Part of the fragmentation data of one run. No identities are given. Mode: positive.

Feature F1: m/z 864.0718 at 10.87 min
563.5387, 49;
564.5427, 69;
577.5171, 11;
578.5218, 20;
589.5544, 44;
590.5585, 100;
629.5491, 8;
631.5648, 16;
846.7993, 24

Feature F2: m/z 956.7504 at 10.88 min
573.4854, 11;
575.5013, 20;
579.5341, 6;
591.5305, 9;
599.5015, 45;
601.5171, 22;
603.5333, 84;
605.5493, 32;
607.5640, 19;
617.5491, 56;
619.5654, 90;
621.5800, 38;
627.5319, 6;
629.5483, 11;
631.5635, 14;
633.5809, 7;
645.5820, 13;
655.5638, 47;
657.5797, 39;
659.5956, 100;
661.6083, 9;
683.5950, 21;
685.6069, 8;
871.7713, 35;
918.8414, 70;
921.8282, 7;
939.8365, 64;
953.8294, 6

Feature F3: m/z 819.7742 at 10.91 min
184.0732, 9;
537.5221, 100;
551.5045, 13;
563.5370, 49;
565.5491, 8;
577.5059, 4;
577.5265, 4;
589.5520, 72;
621.5781, 24;
793.7648, 4;
810.5925, 65;
810.7864, 15;
819.7780, 25

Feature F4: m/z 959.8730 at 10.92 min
591.5708, 5;
660.5990, 3;
923.8008, 30;
938.8226, 100;
959.8743, 53

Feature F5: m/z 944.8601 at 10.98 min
577.5166, 10;
579.5323, 8;
601.5172, 5;
605.5488, 100;
607.5634, 56;
633.5811, 17;
645.5761, 8;
647.5958, 10;
944.8575, 80

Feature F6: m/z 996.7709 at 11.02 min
604.5375, 3;
605.5399, 6;
606.5494, 7;
607.5510, 3;
608.5612, 3;
632.5660, 4;
633.5746, 8;
634.5814, 11;
635.5863, 8;
636.5932, 8;
637.6023, 4;
661.6030, 3;
699.6250, 4;
911.8000, 36;
927.7723, 5;
935.8726, 100;
979.8692, 3;
996.7761, 36

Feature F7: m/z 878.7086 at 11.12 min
537.5254, 5;
563.5385, 22;
565.5546, 45;
577.5163, 42;
578.5216, 9;
579.5269, 44;
591.5694, 100;
604.5316, 5;
605.5455, 39;
843.7759, 56;
847.8120, 11;
864.8360, 47

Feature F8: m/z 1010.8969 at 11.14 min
599.4998, 9;
713.6409, 15;
951.8333, 100;
993.8790, 8;
1010.9081, 93

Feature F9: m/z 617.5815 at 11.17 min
558.1618, 4;
591.5663, 100;
617.5860, 51

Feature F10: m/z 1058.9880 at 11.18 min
591.5678, 3;
617.1774, 4;
617.5823, 6;
869.6990, 4;
869.7896, 100;
1041.9722, 3;
1058.9957, 82

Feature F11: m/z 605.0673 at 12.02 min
217.0178, 100;
411.0458, 90;
587.0510, 6;
605.0718, 12

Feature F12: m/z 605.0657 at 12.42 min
217.0182, 100;
411.0465, 85;
429.0457, 4;
587.0530, 6;
605.0703, 13

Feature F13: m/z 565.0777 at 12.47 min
195.0359, 24;
310.9965, 5;
329.0072, 14;
371.0541, 100;
565.0817, 7

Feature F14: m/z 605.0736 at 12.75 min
217.0177, 100;
411.0462, 92;
429.0432, 5;
436.9809, 3;
587.0518, 8;
605.0665, 15

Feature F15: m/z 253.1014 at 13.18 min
59.0640, 36;
116.9687, 31;
195.0364, 100

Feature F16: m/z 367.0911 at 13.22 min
59.0635, 74;
309.0396, 100;
325.1846, 4;
340.0815, 8;
367.0916, 49

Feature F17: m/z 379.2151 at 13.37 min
143.1537, 12;
149.0236, 77;
172.9435, 24;
173.1285, 8;
190.9523, 8;
195.0369, 6;
214.9531, 52;
216.9520, 9;
232.9645, 58;
234.9600, 9;
250.9767, 21;
252.9697, 10;
254.1513, 6;
256.9658, 24;
258.9569, 19;
270.9133, 6;
272.9981, 6;
274.9760, 100;
275.0109, 19;
276.9546, 10;
276.9724, 13;
288.9894, 6;
292.9060, 7;
292.9868, 45;
293.0184, 9;
294.9858, 6;
296.1585, 7;
296.1895, 6;
296.9523, 8;
317.0233, 11;
318.9477, 13;
319.0061, 10;
335.0258, 7;
336.9591, 14;
337.1874, 8;
337.2191, 5

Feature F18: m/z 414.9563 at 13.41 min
172.9412, 9;
174.9403, 7;
187.0016, 23;
210.8929, 6;
214.9519, 13;
216.9505, 17;
217.0186, 18;
221.0895, 13;
232.9605, 7;
234.9599, 67;
238.9991, 20;
243.0660, 13;
250.9755, 10;
252.9695, 62;
256.9619, 52;
257.9816, 11;
270.9185, 6;
274.9736, 100;
275.9770, 14;
275.9905, 10;
277.0019, 10;
288.9137, 6;
290.9056, 8;
292.9881, 33;
293.9890, 15;
298.9529, 39;
299.0179, 8;
299.1270, 13;
299.2051, 11;
312.9261, 13;
330.9304, 16;
332.9253, 12;
332.9434, 8;
350.9397, 6;
354.9027, 9;
414.9549, 74

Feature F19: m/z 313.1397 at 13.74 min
59.0641, 8;
91.0555, 31;
149.0233, 100;
205.0853, 21;
271.9379, 5;
289.9553, 14;
307.9633, 4;
313.1419, 16

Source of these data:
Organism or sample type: Rattus norvegicus
Preparation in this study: Lipid extraction from supraspinatus muscle.
Time: 30 days after surgery
Material: supraspinatus muscle
Health: rotator cuff tear
Setting: left shoulder
Study: Metabolomics Workbench ST000666 - GNPS - Rat Rotator Cuff Lipidomics
